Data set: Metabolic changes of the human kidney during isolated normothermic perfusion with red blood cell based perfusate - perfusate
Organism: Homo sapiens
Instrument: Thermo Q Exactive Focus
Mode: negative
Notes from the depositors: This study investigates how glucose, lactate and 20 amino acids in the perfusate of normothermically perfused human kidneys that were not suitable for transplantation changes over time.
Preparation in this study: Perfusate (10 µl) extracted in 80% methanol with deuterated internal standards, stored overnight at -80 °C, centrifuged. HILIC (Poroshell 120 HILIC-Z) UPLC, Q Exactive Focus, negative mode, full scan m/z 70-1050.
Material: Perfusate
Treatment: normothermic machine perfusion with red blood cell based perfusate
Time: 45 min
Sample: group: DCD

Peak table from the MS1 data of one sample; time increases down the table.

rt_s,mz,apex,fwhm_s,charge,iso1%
988,175.020,1.3e5,5,-,-
989,140.986,7.9e4,12,-,-
989,125.900,3.3e4,5,-,-
989,78.959,1.4e5,5,-,-
989,117.019,6.9e4,197,-,-
989,393.877,3.3e4,3,-,-
989,175.017,1.5e5,3,-,-
989,119.069,4.8e4,3,-,-
990,76.970,6.6e4,3,-,-
991,78.958,1.4e5,6,-,-
991,174.893,1.3e5,3,-,-
991,131.071,7.1e4,259,-,-
992,119.070,5.4e4,3,-,-
993,175.020,1.4e5,3,-,-
994,125.900,3.3e4,5,-,-
995,119.000,5.3e4,7,-,-
995,119.071,3.6e4,3,-,-
995,78.958,1.5e5,6,-,-
997,174.895,1.5e5,8,-,-
999,174.893,1.3e5,5,-,-
1000,118.999,4.6e4,3,-,-
1000,374.866,3.4e4,26,-,-
1001,125.900,3.2e4,14,-,-
1002,174.896,1.2e5,2,-,-
1002,119.001,4.3e4,3,-,-
1002,174.908,3.2e4,20,-,-
1002,78.958,1.5e5,12,-,-
1003,76.970,6.6e4,10,-,-
1004,76.970,6.2e4,2,-,-
1005,175.018,1.6e5,15,-,-
1008,221.066,5.7e4,2,-,-
1008,76.970,6.7e4,5,-,-
1008,119.070,4.6e4,3,-,-
1009,78.958,1.5e5,6,-,-
1010,175.021,6.7e4,3,-,-
1010,78.958,1.3e5,5,-,-
1011,174.895,1.4e5,6,-,-
1011,236.971,3.6e4,20,-,-
1012,119.000,4.9e4,7,-,-
1012,103.004,5.4e4,272,-,-
1012,78.958,1.5e5,4,-,-
1013,175.017,1.4e5,4,-,-
1013,119.069,5.1e4,4,-,-
1013,358.906,4.7e4,228,-,-
1013,120.035,1.6e5,376,-,-
1014,119.000,5.3e4,3,-,-
1014,174.896,1.5e5,7,-,-
1017,175.019,1.4e5,7,-,-
1017,136.991,6.6e4,41,-,-
1017,96.977,9.1e4,48,-,-
1017,117.056,4.2e4,167,-,-
1018,174.899,4.4e4,13,-,-
1018,119.001,4.3e4,4,-,-
1019,78.958,1.3e5,6,-,-
1019,76.970,5.8e4,4,-,-
1020,78.958,1.3e5,2,-,-
1020,175.017,1.3e5,3,-,-
1021,125.900,4.3e4,9,-,-
1022,78.958,1.4e5,7,-,-
1022,174.894,1.4e5,4,-,-
1022,76.970,6.5e4,1,-,-
1022,119.000,5.2e4,4,-,-
1023,119.070,4.5e4,3,-,-
1024,119.001,5.0e4,2,-,-
1025,175.019,1.3e5,4,-,-
1025,174.893,1.1e5,2,-,-
1025,122.025,3.7e4,126,-,-
1026,78.959,9.5e4,1,-,-
1026,76.970,7.1e4,8,-,-
1026,144.111,3.6e4,255,-,-
1027,125.900,3.5e4,7,-,-
1028,78.958,1.5e5,9,-,-
1030,174.893,1.1e5,5,-,-
1030,125.900,3.3e4,11,-,-
1032,78.958,1.5e5,5,-,-
1032,174.896,1.5e5,5,-,-
1032,119.001,5.4e4,3,-,-
1033,119.069,5.6e4,11,-,-
1033,175.018,1.4e5,11,-,-
1033,76.970,6.1e4,3,-,-
1034,174.893,1.2e5,2,-,-
1034,151.061,5.2e4,203,-,-
1035,78.958,1.6e5,9,-,-
1035,118.999,4.8e4,4,-,-
1036,129.019,2.8e5,132,-,-
1037,174.892,9.5e4,2,-,-
1039,174.895,1.4e5,8,-,-
1039,119.000,5.3e4,7,-,-
1041,76.970,7.7e4,6,-,-
1041,175.016,6.6e4,1,-,-
1042,76.970,6.0e4,2,-,-
1042,175.019,1.5e5,19,-,-
1042,119.070,5.6e4,5,-,-
1042,125.900,3.7e4,2,-,-
1044,174.893,1.1e5,3,-,-
1044,78.958,1.6e5,10,-,-
1044,136.991,6.7e4,26,-,-
1044,118.999,4.3e4,4,-,-
1045,78.959,1.2e5,4,-,-
1047,76.970,6.3e4,8,-,-
1047,78.958,6.9e4,2,-,-
1047,125.900,3.8e4,5,-,-
1047,174.893,1.3e5,4,-,-
1049,276.887,4.5e4,97,-,-
1049,125.900,3.5e4,8,-,-
1050,175.015,5.9e4,2,-,-
1050,175.023,3.3e4,2,-,-
1051,119.001,5.3e4,3,-,-
1052,78.958,1.4e5,8,-,-
1052,175.016,1.2e5,3,-,-
1052,76.970,7.0e4,8,-,-
1053,434.833,3.6e4,38,-,-
1053,78.958,1.5e5,10,-,-
1053,174.895,1.4e5,7,-,-
1054,174.892,7.8e4,2,-,-
1057,124.040,6.2e4,16,-,-
1058,174.893,1.0e5,2,-,-
1058,125.900,3.2e4,3,-,-
1060,174.893,1.1e5,2,-,-
1060,76.970,5.3e4,2,-,-
1061,125.900,3.4e4,10,-,-
1061,174.894,1.3e5,3,-,-
1061,96.977,9.7e4,42,-,-
1061,119.000,4.8e4,3,-,-
1062,78.958,1.5e5,12,-,-
1063,162.982,8.1e4,620,-,-
1064,180.900,8.8e4,260,-,-
1064,156.012,5.9e4,400,-,-
1065,174.899,3.9e4,7,-,-
1066,92.034,2.5e5,290,-,-
1066,78.958,1.4e5,5,-,-
1066,119.070,4.8e4,7,-,-
1066,136.991,6.2e4,23,-,-
1067,174.893,1.0e5,2,-,-
1068,76.970,6.4e4,2,-,-
1068,174.895,1.3e5,7,-,-
1068,78.959,1.0e5,7,-,-
1069,174.893,1.1e5,2,-,-
1070,151.040,3.7e4,73,-,-
1070,125.900,3.6e4,3,-,-
1072,175.020,1.3e5,4,-,-
1072,174.907,3.2e4,14,-,-
1072,125.900,3.2e4,3,-,-
1073,174.899,4.1e4,6,-,-
1073,175.018,1.3e5,3,-,-
1077,125.900,3.4e4,7,-,-
1077,174.893,1.2e5,7,-,-
1079,175.020,1.1e5,3,-,-
1079,78.958,1.4e5,5,-,-
1080,78.959,8.1e4,3,-,-
1082,174.894,1.2e5,7,-,-
1082,119.001,4.8e4,3,-,-
1083,76.970,6.4e4,3,-,-
1083,78.958,1.2e5,3,-,-
1083,118.999,4.6e4,6,-,-
1084,76.970,6.4e4,3,-,-
1084,175.018,1.3e5,5,-,-
1084,119.069,5.6e4,5,-,-
1085,202.035,4.2e4,115,-,-
1085,174.899,3.8e4,9,-,-
1089,78.958,1.3e5,8,-,-
1090,125.900,3.7e4,13,-,-
1091,136.991,6.6e4,13,-,-
1091,174.895,1.3e5,27,-,-
1092,105.019,1.3e5,397,-,-
1093,276.880,8.4e4,310,-,-
1093,76.970,7.8e4,9,-,-
1094,175.019,1.1e5,7,-,-
1094,174.893,9.4e4,5,-,-
1095,256.871,5.8e4,176,-,-
1097,96.977,9.5e4,18,-,-
1097,78.958,1.2e5,12,-,-
1098,171.103,1.4e5,582,-,-
1100,174.893,7.5e4,4,-,-
1101,175.017,1.1e5,13,-,-
1102,174.898,5.9e4,3,-,-
1102,76.970,6.8e4,3,-,-
1102,360.958,7.9e4,240,-,-
1103,119.000,5.3e4,26,-,-
1104,228.004,9.8e4,288,-,-
1104,124.040,6.2e4,110,-,-
1105,125.900,3.9e4,19,-,-
1107,78.959,1.0e5,19,-,-
1109,118.999,5.1e4,8,-,-
1110,76.970,7.9e4,9,-,-
1111,136.991,6.5e4,14,-,-
1111,96.977,1.0e5,14,-,-
1112,174.893,7.6e4,5,-,-
1112,749.125,3.3e4,24,-,-
1113,140.986,9.8e4,202,-,-
1113,174.899,4.2e4,15,-,-
1114,372.971,3.7e4,43,-,-
1115,228.009,3.5e4,9,-,-
1116,156.005,2.0e5,504,-,-
1116,76.970,8.8e4,5,-,-
1117,167.987,5.1e4,265,-,-
1118,430.837,6.8e4,40,-,-
1118,342.947,4.6e4,75,-,-
1119,334.848,1.9e5,67,1,19
1119,313.900,4.7e4,46,-,-
1119,125.900,4.2e4,5,-,-
1120,136.991,6.8e4,115,-,-
1121,353.859,5.5e4,45,-,-
1122,125.900,3.6e4,8,-,-
1123,352.859,2.8e5,51,-,-
1123,229.002,7.8e4,262,-,-
1123,428.911,3.8e4,42,-,-
1123,412.826,3.8e4,43,-,-
1123,173.072,5.8e4,361,-,-
1124,236.920,7.9e4,54,-,-
1124,293.997,3.8e4,26,-,-
1124,306.926,3.7e4,38,-,-
1124,294.993,1.2e5,56,-,-
1124,245.015,1.1e5,288,-,-
1127,175.017,6.5e4,2,-,-
1127,78.959,8.1e4,21,-,-
1128,76.970,9.4e4,11,-,-
1128,253.933,9.9e4,56,-,-
1128,119.070,5.1e4,8,-,-
1129,157.006,1.1e5,505,-,-
1130,125.900,3.7e4,13,-,-
1130,158.952,3.5e4,8,-,-
1130,119.001,4.9e4,4,-,-
1130,314.897,3.9e4,36,-,-
1130,175.020,5.1e4,5,-,-
1130,119.070,4.2e4,5,-,-
1131,390.878,8.1e4,37,-,-
1131,265.148,7.9e4,70,-,-
1131,294.890,1.5e5,52,-,-
1131,332.084,1.4e5,400,-,-
1131,254.931,7.6e4,49,-,-
1131,148.973,4.0e4,240,-,-
1131,158.952,3.4e4,2,-,-
1131,95.980,2.1e5,210,-,-
1131,76.970,9.1e4,2,-,-
1133,324.937,6.3e4,76,-,-
1133,96.960,9.9e4,53,-,-
1133,298.895,4.5e4,36,-,-
1133,110.976,3.2e4,54,-,-
1134,156.998,3.0e5,500,-,-
1134,372.867,4.5e4,49,-,-
1134,96.977,1.4e5,30,-,-
1134,76.970,9.2e4,4,-,-
1135,196.895,7.8e4,254,-,-
1135,158.952,5.2e4,3,-,-
1135,118.999,5.0e4,11,-,-
1135,114.936,3.9e4,108,-,-
1137,119.069,5.4e4,9,-,-
1137,350.861,4.4e4,59,-,-
1137,368.944,7.1e4,67,-,-
1138,235.923,1.2e5,54,-,-
1138,408.888,1.0e5,50,-,-
1138,356.907,4.8e4,49,-,-
1138,188.059,3.8e4,94,-,-
1139,331.910,8.3e4,54,-,-
1139,139.007,4.7e4,61,-,-
1139,288.949,3.6e4,51,-,-
1140,119.000,4.8e4,2,-,-
1140,174.895,4.8e4,1,-,-
1140,125.900,3.7e4,8,-,-
1141,76.970,9.1e4,6,-,-
1141,190.035,3.4e4,54,-,-
1141,175.018,4.6e4,2,-,-
1142,119.069,4.8e4,3,-,-
1143,119.070,4.6e4,6,-,-
1143,175.020,4.0e4,13,-,-
1143,125.900,3.6e4,5,-,-
1144,76.970,9.6e4,6,-,-
1144,168.980,1.5e5,365,-,-
1145,119.000,4.5e4,5,-,-
1146,96.977,1.3e5,11,-,-
1146,213.964,4.8e4,77,-,-
1147,388.893,4.2e4,43,-,-
1149,76.970,8.8e4,2,-,-
1149,167.983,2.1e5,381,-,-
1149,175.018,3.3e4,18,-,-
1151,197.903,4.4e4,63,-,-
1151,125.900,4.3e4,5,-,-
1152,76.970,1.0e5,3,-,-
1152,285.919,6.8e4,54,-,-
1152,270.062,4.5e4,50,-,-
1152,284.920,2.9e5,80,-,-
1152,349.098,8.3e4,120,1,15
1152,78.958,4.0e4,12,-,-
1152,424.077,4.0e4,121,-,-
1153,254.938,4.7e4,53,-,-
1153,125.900,4.4e4,3,-,-
1153,216.854,8.9e4,53,-,-
1155,76.970,9.4e4,3,-,-
1155,292.087,7.8e4,51,-,-
1156,125.900,3.6e4,6,-,-
1156,78.959,3.6e4,13,-,-
1157,289.076,2.4e5,62,-,-
1157,273.883,1.6e5,83,-,-
1157,236.929,9.3e4,52,-,-
1157,270.889,4.3e4,62,-,-
1157,79.956,3.4e4,11,-,-
1158,96.977,1.3e5,5,-,-
1158,290.078,4.0e4,37,-,-
1158,184.994,1.1e5,375,-,-
1159,76.970,1.1e5,5,-,-
1159,158.952,8.8e4,47,-,-
1159,112.955,4.3e4,77,-,-
1159,196.910,1.0e5,76,-,-
1160,174.899,5.3e4,79,-,-
1161,125.900,4.4e4,5,-,-
1162,119.069,4.8e4,19,-,-
1164,125.900,3.8e4,3,-,-
1164,76.970,1.1e5,9,-,-
1166,168.050,1.4e5,267,-,-
1166,119.070,4.3e4,3,-,-
1167,125.900,4.3e4,2,-,-
1168,186.077,9.8e4,146,-,-
1168,119.000,4.5e4,16,-,-
1169,348.104,1.2e5,385,-,-
1169,125.900,4.1e4,9,-,-
1173,96.977,1.4e5,5,-,-
1173,119.001,3.9e4,2,-,-
1173,119.070,4.2e4,5,-,-
1173,290.107,3.8e4,56,-,-
1174,76.970,1.1e5,7,-,-
1175,119.069,4.5e4,7,-,-
1176,96.977,1.3e5,4,-,-
1176,123.022,7.7e4,281,-,-
1177,272.063,1.1e5,95,-,-
1178,436.059,9.5e4,158,-,-
1178,125.900,4.3e4,4,-,-
1178,76.970,1.1e5,4,-,-
1180,96.977,1.3e5,6,-,-
1181,167.057,1.8e5,263,-,-
1182,125.900,3.6e4,7,-,-
1183,119.001,3.9e4,9,-,-
1184,76.970,1.2e5,5,-,-
1185,96.977,1.3e5,2,-,-
1185,232.979,1.6e5,146,-,-
1185,147.946,4.2e4,145,-,-
1186,76.970,1.1e5,2,-,-
1187,125.900,3.4e4,7,-,-
1188,76.970,1.2e5,3,-,-
1189,119.070,4.0e4,9,-,-
1190,244.961,7.8e4,231,-,-
1190,249.987,3.6e4,70,-,-
1191,368.082,1.3e5,148,-,-
1191,76.970,1.1e5,3,-,-
1191,615.175,7.1e4,117,-,-
1192,96.977,1.4e5,8,-,-
1192,229.119,7.7e4,93,-,-
1193,125.900,4.2e4,7,-,-
1195,76.970,1.3e5,3,-,-
1195,187.072,3.6e4,81,-,-
1195,96.977,1.5e5,3,-,-
1196,119.069,4.0e4,20,-,-
1197,96.977,1.4e5,4,-,-
1197,76.970,1.1e5,2,-,-
1197,119.000,3.8e4,8,-,-
1198,140.986,6.0e4,21,-,-
1201,125.900,3.8e4,7,-,-
1201,96.977,1.5e5,5,-,-
1202,76.970,1.3e5,6,-,-
1203,173.957,1.0e5,178,-,-
1203,556.156,6.6e4,147,-,-
1204,125.900,3.3e4,7,-,-
1204,76.970,1.3e5,3,-,-
1206,154.947,1.2e5,171,-,-
1206,248.989,3.8e4,65,-,-
1207,96.977,1.4e5,3,-,-
1207,236.953,1.1e5,108,-,-
1208,119.001,4.0e4,6,-,-
1208,348.934,4.6e4,75,-,-
1208,364.056,8.2e4,207,-,-
1212,292.115,4.1e4,73,-,-
1212,237.950,1.3e5,102,-,-
1212,220.971,7.2e4,105,-,-
1214,76.970,1.3e5,2,-,-
1214,125.900,3.9e4,13,-,-
1214,96.977,1.4e5,5,-,-
1215,119.000,3.5e4,3,-,-
1216,96.977,1.3e5,2,-,-
1216,119.070,3.3e4,14,-,-
1217,153.992,3.9e4,211,-,-
1218,76.970,1.5e5,6,-,-
1218,96.977,1.5e5,2,-,-
1218,557.150,4.0e4,102,-,-
1221,151.026,1.2e5,209,-,-
1221,119.069,3.4e4,5,-,-
1221,125.900,3.3e4,3,-,-
1222,577.136,3.3e4,108,-,-
1222,304.079,5.0e4,115,-,-
1223,209.934,3.3e4,114,-,-
1223,96.977,1.4e5,8,-,-
1224,119.001,3.3e4,4,-,-
1225,125.900,3.2e4,7,-,-
1228,96.977,1.6e5,4,-,-
1228,313.931,6.1e4,106,-,-
1228,140.986,5.2e4,16,-,-
1228,144.975,7.2e4,241,-,-
1230,76.970,1.4e5,14,-,-
1231,157.976,5.3e4,217,-,-
1232,96.977,1.5e5,8,-,-
1234,119.000,3.4e4,20,-,-
